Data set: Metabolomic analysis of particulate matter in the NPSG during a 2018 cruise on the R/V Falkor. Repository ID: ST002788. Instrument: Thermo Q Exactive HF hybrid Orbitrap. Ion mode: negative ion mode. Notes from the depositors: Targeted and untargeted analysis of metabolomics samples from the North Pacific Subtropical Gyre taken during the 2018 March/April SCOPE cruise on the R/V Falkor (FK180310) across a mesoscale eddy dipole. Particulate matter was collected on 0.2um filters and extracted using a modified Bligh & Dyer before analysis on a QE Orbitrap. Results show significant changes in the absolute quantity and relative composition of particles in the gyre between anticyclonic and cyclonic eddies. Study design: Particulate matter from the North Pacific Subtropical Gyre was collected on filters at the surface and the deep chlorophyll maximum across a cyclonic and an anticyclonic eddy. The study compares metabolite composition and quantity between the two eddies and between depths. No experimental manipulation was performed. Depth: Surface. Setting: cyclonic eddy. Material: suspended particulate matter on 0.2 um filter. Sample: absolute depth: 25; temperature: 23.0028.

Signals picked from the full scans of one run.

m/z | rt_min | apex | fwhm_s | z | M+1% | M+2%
191.092 | 5.88 | 1.5e5 | 59 | - | - | -
363.166 | 5.88 | 1.4e5 | 79 | - | - | -
127.075 | 5.88 | 9.6e4 | 13 | - | - | -
96.987 | 5.88 | 8.5e4 | 9 | - | - | -
219.124 | 5.89 | 2.5e5 | 80 | - | - | -
169.086 | 5.89 | 1.2e5 | 45 | - | - | -
205.108 | 5.89 | 1.0e5 | 10 | - | - | -
165.018 | 5.91 | 1.2e5 | 17 | - | - | -
389.182 | 5.91 | 1.1e5 | 43 | - | - | -
203.092 | 5.92 | 4.2e5 | 272 | - | - | -
303.145 | 5.92 | 1.7e5 | 192 | - | - | -
204.913 | 5.92 | 1.4e5 | 48 | - | - | -
331.140 | 5.92 | 1.3e5 | 16 | - | - | -
61.009 | 5.94 | 1.9e5 | 36 | - | - | -
293.124 | 5.94 | 1.1e5 | 18 | - | - | -
151.039 | 5.94 | 8.5e4 | 7 | - | - | -
78.918 | 5.95 | 1.0e5 | 6 | - | - | -
199.061 | 5.95 | 9.4e4 | 8 | - | - | -
283.119 | 5.95 | 7.9e4 | 5 | - | - | -
267.074 | 5.97 | 1.3e5 | 23 | - | - | -
194.905 | 5.97 | 1.0e5 | 11 | - | - | -
244.906 | 5.97 | 7.3e4 | 5 | - | - | -
60.967 | 5.98 | 4.3e5 | 7 | - | - | -
61.027 | 5.98 | 2.4e5 | 19 | - | - | -
61.005 | 5.98 | 1.2e5 | 19 | - | - | -
301.130 | 5.98 | 1.2e5 | 21 | - | - | -
285.135 | 5.98 | 9.1e4 | 21 | - | - | -
299.150 | 6.00 | 1.3e5 | 27 | - | - | -
121.065 | 6.00 | 7.3e4 | 6 | - | - | -
168.004 | 6.01 | 1.7e5 | 50 | - | - | -
299.114 | 6.03 | 1.2e5 | 12 | - | - | -
122.060 | 6.03 | 7.5e4 | 11 | - | - | -
139.016 | 6.04 | 2.1e5 | 18 | - | - | -
347.886 | 6.06 | 1.3e5 | 29 | - | - | -
151.062 | 6.07 | 1.9e5 | 25 | - | - | -
189.113 | 6.07 | 1.0e5 | 7 | - | - | -
60.869 | 6.09 | 3.6e5 | 7 | - | - | -
162.041 | 6.09 | 1.4e5 | 16 | - | - | -
157.015 | 6.09 | 1.2e5 | 15 | - | - | -
247.082 | 6.09 | 1.1e5 | 26 | - | - | -
60.967 | 6.11 | 5.7e5 | 6 | - | - | -
96.984 | 6.11 | 7.5e4 | 9 | - | - | -
61.017 | 6.12 | 5.7e5 | 6 | - | - | -
121.051 | 6.12 | 4.5e5 | 5 | - | - | -
130.040 | 6.12 | 4.5e5 | 4 | - | - | -
120.056 | 6.12 | 4.2e5 | 5 | - | - | -
150.066 | 6.12 | 2.5e5 | 7 | - | - | -
133.051 | 6.12 | 2.5e5 | 4 | - | - | -
144.056 | 6.12 | 1.9e5 | 16 | - | - | -
116.958 | 6.12 | 9.0e4 | 7 | - | - | -
273.098 | 6.14 | 2.2e5 | 102 | - | - | -
127.075 | 6.14 | 1.0e5 | 4 | - | - | -
124.051 | 6.14 | 1.0e5 | 7 | - | - | -
261.135 | 6.14 | 8.6e4 | 5 | - | - | -
97.065 | 6.15 | 3.4e5 | 218 | - | - | -
217.108 | 6.15 | 2.7e5 | 135 | - | - | -
61.006 | 6.15 | 1.3e5 | 8 | - | - | -
111.044 | 6.15 | 1.2e5 | 64 | - | - | -
60.978 | 6.15 | 1.1e5 | 4 | - | - | -
100.039 | 6.15 | 8.7e4 | 8 | - | - | -
61.010 | 6.17 | 1.4e5 | 6 | - | - | -
156.942 | 6.17 | 8.9e4 | 14 | - | - | -
124.998 | 6.18 | 9.7e4 | 6 | - | - | -
126.997 | 6.20 | 4.3e5 | 28 | - | - | -
227.201 | 6.20 | 8.7e4 | 14 | - | - | -
115.075 | 6.21 | 3.3e5 | 118 | - | - | -
114.019 | 6.21 | 1.4e5 | 18 | - | - | -
121.028 | 6.21 | 1.4e5 | 7 | - | - | -
99.019 | 6.21 | 1.2e5 | 12 | - | - | -
95.024 | 6.21 | 1.2e5 | 7 | - | - | -
231.124 | 6.21 | 1.1e5 | 11 | - | - | -
293.161 | 6.23 | 9.2e4 | 8 | - | - | -
201.077 | 6.24 | 3.4e5 | 133 | - | - | -
136.039 | 6.24 | 1.8e5 | 21 | - | - | -
325.184 | 6.24 | 1.2e5 | 8 | - | - | -
239.140 | 6.24 | 1.1e5 | 17 | - | - | -
214.080 | 6.24 | 9.8e4 | 8 | - | - | -
243.160 | 6.24 | 9.3e4 | 6 | - | - | -
291.109 | 6.24 | 6.6e4 | 6 | - | - | -
65.013 | 6.26 | 2.1e5 | 13 | - | - | -
154.050 | 6.26 | 1.2e5 | 16 | - | - | -
138.066 | 6.26 | 1.1e5 | 8 | - | - | -
229.144 | 6.27 | 1.4e5 | 116 | - | - | -
124.051 | 6.27 | 1.2e5 | 5 | - | - | -
349.187 | 6.27 | 9.8e4 | 6 | - | - | -
199.134 | 6.27 | 7.8e4 | 12 | - | - | -
121.040 | 6.29 | 8.4e4 | 8 | - | - | -
166.050 | 6.31 | 1.0e5 | 11 | - | - | -
200.173 | 6.31 | 8.5e4 | 15 | - | - | -
245.103 | 6.32 | 3.4e5 | 128 | - | - | -
83.049 | 6.32 | 1.7e5 | 29 | - | - | -
260.122 | 6.32 | 1.4e5 | 63 | - | - | -
359.172 | 6.32 | 1.0e5 | 12 | - | - | -
183.066 | 6.32 | 9.9e4 | 10 | - | - | -
60.869 | 6.35 | 4.1e5 | 4 | - | - | -
123.901 | 6.35 | 2.2e5 | 51 | - | - | -
61.009 | 6.35 | 2.0e5 | 34 | - | - | -
61.036 | 6.37 | 2.3e5 | 30 | - | - | -
389.182 | 6.37 | 8.2e4 | 10 | - | - | -
78.918 | 6.38 | 1.5e5 | 32 | - | - | -
140.977 | 6.38 | 1.1e5 | 9 | - | - | -
150.055 | 6.38 | 1.0e5 | 28 | - | - | -
203.056 | 6.38 | 1.0e5 | 31 | - | - | -
345.156 | 6.38 | 9.9e4 | 12 | - | - | -
124.998 | 6.40 | 1.1e5 | 6 | - | - | -
61.027 | 6.41 | 3.5e5 | 6 | - | - | -
336.888 | 6.41 | 1.3e5 | 6 | - | - | -
293.125 | 6.41 | 8.5e4 | 9 | - | - | -
506.833 | 6.43 | 1.5e5 | 17 | - | - | -
169.086 | 6.43 | 1.2e5 | 16 | - | - | -
114.019 | 6.44 | 1.7e5 | 29 | - | - | -
60.974 | 6.44 | 1.6e5 | 12 | - | - | -
246.930 | 6.44 | 1.4e5 | 27 | - | - | -
285.135 | 6.44 | 1.2e5 | 10 | - | - | -
261.098 | 6.46 | 1.4e5 | 26 | - | - | -
299.113 | 6.46 | 7.0e4 | 6 | - | - | -
61.017 | 6.47 | 4.6e5 | 9 | - | - | -
307.140 | 6.47 | 2.5e5 | 72 | - | - | -
83.049 | 6.47 | 1.5e5 | 51 | - | - | -
331.140 | 6.47 | 1.5e5 | 46 | - | - | -
268.925 | 6.47 | 1.1e5 | 12 | - | - | -
96.987 | 6.47 | 1.1e5 | 14 | - | - | -
61.027 | 6.50 | 2.6e5 | 12 | - | - | -
287.114 | 6.50 | 1.6e5 | 65 | - | - | -
184.967 | 6.50 | 1.3e5 | 34 | - | - | -
215.165 | 6.50 | 1.1e5 | 11 | - | - | -
199.134 | 6.50 | 9.9e4 | 10 | - | - | -
60.974 | 6.52 | 1.8e5 | 51 | - | - | -
66.009 | 6.54 | 2.2e5 | 7 | - | - | -
137.035 | 6.54 | 1.8e5 | 29 | - | - | -
134.071 | 6.54 | 1.2e5 | 11 | - | - | -
160.051 | 6.54 | 1.1e5 | 6 | - | - | -
204.088 | 6.54 | 1.0e5 | 13 | - | - | -
194.905 | 6.54 | 1.0e5 | 28 | - | - | -
199.061 | 6.54 | 8.5e4 | 23 | - | - | -
202.073 | 6.54 | 7.7e4 | 15 | - | - | -
120.056 | 6.55 | 4.2e5 | 7 | - | - | -
65.013 | 6.55 | 3.4e5 | 4 | - | - | -
171.067 | 6.55 | 2.5e5 | 12 | - | - | -
121.040 | 6.55 | 2.0e5 | 7 | - | - | -
93.008 | 6.55 | 1.4e5 | 15 | - | - | -
108.056 | 6.55 | 1.3e5 | 8 | - | - | -
97.039 | 6.55 | 1.2e5 | 6 | - | - | -
105.045 | 6.57 | 3.8e5 | 19 | - | - | -
121.051 | 6.57 | 3.5e5 | 15 | - | - | -
146.071 | 6.57 | 1.5e5 | 8 | - | - | -
205.108 | 6.57 | 1.1e5 | 10 | - | - | -
61.017 | 6.58 | 4.7e5 | 8 | - | - | -
311.169 | 6.58 | 1.2e5 | 14 | - | - | -
227.201 | 6.58 | 1.1e5 | 16 | - | - | -
329.161 | 6.58 | 1.1e5 | 7 | - | - | -
183.067 | 6.58 | 9.3e4 | 13 | - | - | -
214.080 | 6.58 | 8.1e4 | 7 | - | - | -
200.093 | 6.58 | 7.8e4 | 6 | - | - | -
123.044 | 6.60 | 8.2e4 | 9 | - | - | -
191.092 | 6.61 | 1.5e5 | 42 | - | - | -
359.172 | 6.61 | 9.7e4 | 14 | - | - | -
231.124 | 6.61 | 9.5e4 | 9 | - | - | -
118.040 | 6.63 | 3.9e5 | 17 | - | - | -
235.119 | 6.63 | 3.1e5 | 40 | - | - | -
247.119 | 6.63 | 1.5e5 | 128 | - | - | -
100.039 | 6.63 | 1.1e5 | 34 | - | - | -
336.889 | 6.63 | 1.1e5 | 15 | - | - | -
131.035 | 6.64 | 3.3e5 | 18 | - | - | -
299.150 | 6.64 | 1.2e5 | 17 | - | - | -
124.998 | 6.64 | 1.2e5 | 11 | - | - | -
206.075 | 6.64 | 9.6e4 | 7 | - | - | -
215.056 | 6.64 | 8.6e4 | 8 | - | - | -
172.023 | 6.66 | 4.7e5 | 14 | - | - | -
87.008 | 6.66 | 4.3e5 | 57 | - | - | -
60.957 | 6.66 | 3.3e5 | 34 | - | - | -
227.330 | 6.66 | 1.9e5 | 35 | - | - | -
199.097 | 6.66 | 1.3e5 | 13 | - | - | -
175.021 | 6.66 | 1.3e5 | 16 | - | - | -
60.974 | 6.67 | 1.7e5 | 35 | - | - | -
133.015 | 6.69 | 2.0e5 | 16 | - | - | -
212.016 | 6.69 | 1.5e5 | 14 | - | - | -
151.039 | 6.69 | 1.2e5 | 18 | - | - | -
229.072 | 6.69 | 8.9e4 | 9 | - | - | -
92.024 | 6.70 | 5.6e5 | 8 | - | - | -
82.029 | 6.70 | 4.9e5 | 8 | - | - | -
82.040 | 6.70 | 4.9e5 | 9 | - | - | -
65.997 | 6.70 | 4.1e5 | 18 | - | - | -
148.051 | 6.70 | 4.1e5 | 7 | - | - | -
150.066 | 6.70 | 3.6e5 | 11 | - | - | -
138.066 | 6.70 | 3.0e5 | 12 | - | - | -
110.035 | 6.70 | 2.7e5 | 9 | - | - | -
135.944 | 6.70 | 2.6e5 | 173 | - | - | -
122.035 | 6.70 | 2.5e5 | 17 | - | - | -
147.066 | 6.70 | 1.7e5 | 13 | - | - | -
146.035 | 6.70 | 1.0e5 | 16 | - | - | -
68.013 | 6.72 | 5.1e5 | 9 | - | - | -
65.013 | 6.72 | 4.9e5 | 7 | - | - | -
61.017 | 6.72 | 4.8e5 | 5 | - | - | -
81.045 | 6.72 | 3.7e5 | 8 | - | - | -
130.040 | 6.72 | 3.7e5 | 10 | - | - | -
136.051 | 6.72 | 3.5e5 | 12 | - | - | -
163.062 | 6.72 | 3.4e5 | 8 | - | - | -
111.055 | 6.72 | 3.1e5 | 10 | - | - | -
66.009 | 6.72 | 3.0e5 | 9 | - | - | -
171.067 | 6.72 | 3.0e5 | 7 | - | - | -
189.077 | 6.72 | 2.5e5 | 23 | - | - | -
124.051 | 6.72 | 2.4e5 | 6 | - | - | -
95.024 | 6.72 | 1.8e5 | 10 | - | - | -
97.040 | 6.72 | 1.4e5 | 4 | - | - | -
78.918 | 6.72 | 1.4e5 | 12 | - | - | -
96.056 | 6.72 | 1.3e5 | 26 | - | - | -
134.071 | 6.72 | 1.3e5 | 5 | - | - | -
255.087 | 6.72 | 8.0e4 | 5 | - | - | -
160.097 | 6.74 | 1.1e5 | 11 | - | - | -
124.990 | 6.75 | 2.3e5 | 16 | - | - | -
134.035 | 6.77 | 4.0e5 | 10 | - | - | -
123.055 | 6.77 | 3.6e5 | 21 | - | - | -
162.066 | 6.77 | 2.1e5 | 47 | - | - | -
125.035 | 6.77 | 1.8e5 | 18 | - | - | -
99.019 | 6.77 | 1.6e5 | 27 | - | - | -
363.166 | 6.77 | 1.5e5 | 16 | - | - | -
121.040 | 6.77 | 1.4e5 | 18 | - | - | -
166.054 | 6.78 | 6.2e5 | 384 | - | - | -
275.114 | 6.78 | 2.7e5 | 105 | - | - | -
140.977 | 6.78 | 1.5e5 | 18 | - | - | -
227.201 | 6.78 | 1.2e5 | 7 | - | - | -
560.876 | 6.80 | 2.2e5 | 9 | - | - | -
336.328 | 6.80 | 1.1e5 | 17 | - | - | -
60.869 | 6.81 | 6.1e5 | 8 | - | - | -
231.087 | 6.81 | 3.3e5 | 156 | - | - | -
61.027 | 6.81 | 2.5e5 | 15 | - | - | -
217.071 | 6.81 | 1.6e5 | 9 | - | - | -
135.970 | 6.83 | 3.9e5 | 43 | - | - | -
233.103 | 6.83 | 3.2e5 | 63 | - | - | -
293.161 | 6.83 | 1.2e5 | 12 | - | - | -
146.024 | 6.83 | 9.1e4 | 14 | - | - | -
215.165 | 6.83 | 7.9e4 | 15 | - | - | -
102.055 | 6.84 | 1.1e5 | 21 | - | - | -
225.113 | 6.84 | 7.8e4 | 8 | - | - | -
84.008 | 6.86 | 1.5e5 | 42 | - | - | -
165.019 | 6.87 | 1.7e5 | 43 | - | - | -
199.097 | 6.87 | 1.2e5 | 26 | - | - | -
293.125 | 6.87 | 8.8e4 | 4 | - | - | -
177.076 | 6.89 | 5.0e5 | 135 | - | - | -
61.009 | 6.89 | 2.2e5 | 7 | - | - | -
111.019 | 6.89 | 1.6e5 | 29 | - | - | -
143.070 | 6.90 | 3.2e5 | 121 | - | - | -
261.135 | 6.92 | 1.2e5 | 14 | - | - | -
160.051 | 6.93 | 1.2e5 | 8 | - | - | -
105.935 | 6.95 | 1.2e5 | 9 | - | - | -
63.999 | 6.95 | 1.2e5 | 12 | - | - | -
301.166 | 6.95 | 1.2e5 | 12 | - | - | -
319.140 | 6.95 | 1.1e5 | 11 | - | - | -
299.150 | 6.95 | 9.5e4 | 12 | - | - | -
126.997 | 6.95 | 9.1e4 | 6 | - | - | -
287.150 | 6.95 | 8.0e4 | 8 | - | - | -
172.957 | 6.96 | 4.4e5 | 85 | - | - | -
61.027 | 6.96 | 2.6e5 | 13 | - | - | -
246.930 | 6.96 | 1.8e5 | 19 | - | - | -
235.082 | 6.96 | 1.7e5 | 38 | - | - | -
119.034 | 6.96 | 1.7e5 | 28 | - | - | -
111.044 | 6.96 | 1.3e5 | 34 | - | - | -
123.044 | 6.96 | 7.6e4 | 16 | - | - | -
303.109 | 6.96 | 6.7e4 | 8 | - | - | -
137.940 | 6.98 | 1.3e5 | 32 | - | - | -
166.050 | 6.98 | 1.2e5 | 11 | - | - | -
214.080 | 6.98 | 8.9e4 | 5 | - | - | -
219.087 | 7.00 | 4.7e5 | 124 | - | - | -
87.044 | 7.00 | 3.6e5 | 110 | - | - | -
151.025 | 7.00 | 2.3e5 | 16 | - | - | -
61.009 | 7.00 | 1.7e5 | 49 | - | - | -
96.056 | 7.00 | 1.7e5 | 14 | - | - | -
285.135 | 7.00 | 1.2e5 | 28 | - | - | -
312.902 | 7.00 | 9.2e4 | 16 | - | - | -
154.946 | 7.01 | 2.6e5 | 26 | - | - | -
205.108 | 7.01 | 8.7e4 | 16 | - | - | -
200.173 | 7.01 | 8.5e4 | 12 | - | - | -
206.075 | 7.01 | 8.1e4 | 6 | - | - | -
124.051 | 7.03 | 2.0e5 | 17 | - | - | -
60.977 | 7.03 | 1.4e5 | 23 | - | - | -
180.957 | 7.04 | 2.0e5 | 51 | - | - | -
116.071 | 7.04 | 1.3e5 | 16 | - | - | -
60.979 | 7.06 | 1.4e5 | 5 | - | - | -
245.139 | 7.06 | 9.1e4 | 14 | - | - | -
373.187 | 7.07 | 9.6e4 | 8 | - | - | -
227.092 | 7.09 | 1.2e5 | 16 | - | - | -
367.882 | 7.09 | 1.2e5 | 6 | - | - | -
60.967 | 7.10 | 5.5e5 | 8 | - | - | -
120.056 | 7.10 | 4.0e5 | 5 | - | - | -
130.040 | 7.10 | 3.5e5 | 17 | - | - | -
118.040 | 7.10 | 2.8e5 | 16 | - | - | -
133.051 | 7.10 | 2.7e5 | 10 | - | - | -
124.121 | 7.10 | 2.0e5 | 14 | - | - | -
93.008 | 7.10 | 1.5e5 | 7 | - | - | -
331.176 | 7.10 | 1.1e5 | 10 | - | - | -
268.925 | 7.10 | 1.1e5 | 28 | - | - | -
111.019 | 7.10 | 1.0e5 | 13 | - | - | -
145.983 | 7.12 | 1.5e5 | 19 | - | - | -
305.125 | 7.12 | 1.2e5 | 10 | - | - | -
80.964 | 7.13 | 3.0e5 | 52 | - | - | -
76.990 | 7.18 | 1.4e5 | 43 | - | - | -
157.086 | 7.18 | 9.6e4 | 17 | - | - | -
206.075 | 7.18 | 9.2e4 | 6 | - | - | -
101.034 | 7.19 | 1.6e5 | 21 | - | - | -
134.035 | 7.21 | 3.6e5 | 5 | - | - | -
111.055 | 7.21 | 3.3e5 | 4 | - | - | -
81.045 | 7.21 | 3.1e5 | 11 | - | - | -
163.062 | 7.21 | 2.9e5 | 9 | - | - | -
95.024 | 7.21 | 2.2e5 | 19 | - | - | -
61.036 | 7.21 | 2.2e5 | 53 | - | - | -
75.008 | 7.21 | 2.0e5 | 46 | - | - | -
97.040 | 7.21 | 1.1e5 | 7 | - | - | -
312.902 | 7.21 | 9.3e4 | 6 | - | - | -
108.056 | 7.21 | 8.8e4 | 6 | - | - | -
249.098 | 7.21 | 8.4e4 | 10 | - | - | -
172.062 | 7.21 | 7.5e4 | 7 | - | - | -
114.935 | 7.23 | 5.1e5 | 31 | - | - | -
61.003 | 7.23 | 3.0e5 | 11 | - | - | -
100.039 | 7.24 | 9.1e4 | 6 | - | - | -
61.027 | 7.26 | 3.1e5 | 23 | - | - | -
140.965 | 7.26 | 2.5e5 | 39 | - | - | -
184.967 | 7.26 | 1.5e5 | 20 | - | - | -
156.942 | 7.26 | 1.3e5 | 41 | - | - | -
140.977 | 7.26 | 1.3e5 | 17 | - | - | -
412.148 | 7.26 | 1.1e5 | 8 | - | - | -
229.144 | 7.26 | 1.0e5 | 19 | - | - | -
155.001 | 7.27 | 1.4e5 | 19 | - | - | -
65.013 | 7.29 | 6.2e5 | 11 | - | - | -
82.029 | 7.29 | 5.3e5 | 8 | - | - | -
92.024 | 7.29 | 4.8e5 | 8 | - | - | -
68.013 | 7.29 | 4.8e5 | 8 | - | - | -
124.050 | 7.29 | 2.5e5 | 8 | - | - | -
122.035 | 7.29 | 2.3e5 | 13 | - | - | -
133.040 | 7.29 | 1.7e5 | 12 | - | - | -
137.035 | 7.29 | 1.6e5 | 10 | - | - | -
302.682 | 7.29 | 1.1e5 | 15 | - | - | -
96.008 | 7.29 | 9.0e4 | 5 | - | - | -
191.056 | 7.29 | 7.2e4 | 6 | - | - | -
167.851 | 7.30 | 2.8e5 | 11 | - | - | -
61.010 | 7.30 | 1.4e5 | 7 | - | - | -
60.974 | 7.32 | 1.4e5 | 8 | - | - | -
226.874 | 7.32 | 1.0e5 | 12 | - | - | -
213.073 | 7.33 | 1.0e5 | 12 | - | - | -
61.002 | 7.35 | 4.5e5 | 6 | - | - | -
114.019 | 7.35 | 1.3e5 | 15 | - | - | -
288.789 | 7.35 | 9.4e4 | 5 | - | - | -
307.678 | 7.37 | 1.8e5 | 36 | - | - | -
60.016 | 7.37 | 1.4e5 | 6 | - | - | -
299.685 | 7.40 | 4.5e5 | 38 | - | - | -
392.820 | 7.41 | 4.2e5 | 33 | - | - | -
90.009 | 7.41 | 2.1e5 | 14 | - | - | -
394.818 | 7.41 | 1.4e5 | 33 | - | - | -
165.019 | 7.41 | 1.4e5 | 9 | - | - | -
284.733 | 7.43 | 2.9e5 | 29 | - | - | -
221.895 | 7.43 | 1.1e5 | 13 | - | - | -
61.027 | 7.44 | 2.8e5 | 8 | - | - | -
390.822 | 7.44 | 2.7e5 | 34 | - | - | -
83.049 | 7.44 | 1.5e5 | 6 | - | - | -
256.879 | 7.44 | 1.2e5 | 9 | - | - | -
247.082 | 7.44 | 1.1e5 | 5 | - | - | -
492.546 | 7.46 | 1.9e5 | 34 | - | - | -
162.066 | 7.46 | 1.7e5 | 5 | - | - | -
157.086 | 7.46 | 1.3e5 | 6 | - | - | -
213.089 | 7.46 | 9.9e4 | 12 | - | - | -
332.860 | 7.48 | 4.2e5 | 51 | - | - | -
267.736 | 7.48 | 1.5e5 | 15 | - | - | -
103.039 | 7.49 | 1.4e5 | 50 | - | - | -
149.046 | 7.49 | 1.3e5 | 8 | - | - | -
263.740 | 7.51 | 3.5e5 | 21 | - | - | -
178.843 | 7.51 | 2.4e5 | 31 | - | - | -
120.908 | 7.51 | 1.4e5 | 13 | - | - | -
490.548 | 7.52 | 1.4e5 | 10 | - | - | -
271.119 | 7.52 | 1.1e5 | 15 | - | - | -
330.862 | 7.54 | 3.6e5 | 52 | - | - | -
386.642 | 7.54 | 1.5e5 | 25 | - | - | -
80.902 | 7.54 | 1.3e5 | 29 | - | - | -
224.763 | 7.55 | 4.6e5 | 40 | - | - | -
286.731 | 7.55 | 2.6e5 | 35 | - | - | -
227.326 | 7.55 | 2.1e5 | 15 | - | - | -
347.172 | 7.55 | 1.3e5 | 25 | - | - | -
64.000 | 7.55 | 1.2e5 | 6 | - | - | -
306.678 | 7.55 | 1.2e5 | 14 | - | - | -
288.789 | 7.55 | 1.1e5 | 6 | - | - | -
390.638 | 7.57 | 1.8e5 | 21 | - | - | -
171.847 | 7.57 | 1.4e5 | 23 | - | - | -
60.979 | 7.57 | 1.3e5 | 6 | - | - | -
263.114 | 7.58 | 2.3e5 | 75 | - | - | -
304.681 | 7.58 | 1.4e5 | 28 | - | - | -
121.028 | 7.58 | 1.2e5 | 6 | - | - | -
78.931 | 7.58 | 1.0e5 | 9 | - | - | -
65.013 | 7.60 | 6.0e5 | 5 | - | - | -
92.024 | 7.60 | 5.5e5 | 24 | - | - | -
82.029 | 7.60 | 5.0e5 | 5 | - | - | -
82.040 | 7.60 | 4.7e5 | 5 | - | - | -
90.970 | 7.60 | 4.5e5 | 72 | - | - | -
68.013 | 7.60 | 4.1e5 | 4 | - | - | -
110.035 | 7.60 | 4.0e5 | 12 | - | - | -
122.035 | 7.60 | 2.8e5 | 12 | - | - | -
108.019 | 7.60 | 1.7e5 | 16 | - | - | -
118.910 | 7.60 | 1.6e5 | 36 | - | - | -
80.929 | 7.60 | 1.3e5 | 15 | - | - | -
94.004 | 7.60 | 1.3e5 | 6 | - | - | -
60.869 | 7.61 | 6.0e5 | 10 | - | - | -
169.849 | 7.61 | 3.5e5 | 41 | - | - | -
